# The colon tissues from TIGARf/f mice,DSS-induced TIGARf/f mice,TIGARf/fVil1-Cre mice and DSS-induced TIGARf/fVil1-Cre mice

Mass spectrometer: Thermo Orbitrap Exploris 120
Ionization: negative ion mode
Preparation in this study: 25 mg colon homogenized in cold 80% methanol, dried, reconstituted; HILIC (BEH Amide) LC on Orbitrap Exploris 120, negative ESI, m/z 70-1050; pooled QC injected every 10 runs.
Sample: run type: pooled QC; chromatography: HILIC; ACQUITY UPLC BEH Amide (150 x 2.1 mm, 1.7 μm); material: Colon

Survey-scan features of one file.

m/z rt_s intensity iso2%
100.934 71 4.5e4 -
104.013 72 5.0e4 -
110.025 72 3.3e4 -
154.051 72 7.6e4 -
134.035 72 3.7e4 -
112.015 73 1.2e5 -
145.040 73 4.0e4 -
114.934 73 2.1e5 -
94.981 73 1.7e5 -
104.013 73 5.1e4 -
76.970 73 3.3e4 -
73.030 74 2.7e5 -
94.965 74 1.2e5 -
96.962 74 3.8e4 -
71.014 74 3.5e4 -
98.025 75 7.2e4 -
112.015 75 1.1e5 -
102.010 75 9.4e4 -
139.007 75 4.6e4 9
75.009 75 1.1e5 -
93.009 75 8.5e4 -
114.949 76 3.3e4 -
138.953 77 5.8e4 -
104.013 77 5.3e4 -
151.985 77 4.9e4 -
100.004 78 1.3e5 -
119.947 78 1.3e5 -
75.009 78 1.1e5 -
114.020 78 9.6e4 -
130.015 78 5.8e4 -
116.972 78 5.8e4 -
136.040 78 3.7e4 -
114.934 78 2.0e5 -
124.991 79 1.4e5 -
72.009 79 4.1e4 -
118.933 79 3.4e4 -
151.051 79 1.6e5 -
148.007 79 5.2e4 -
155.108 79 4.6e4 -
102.010 80 9.5e4 -
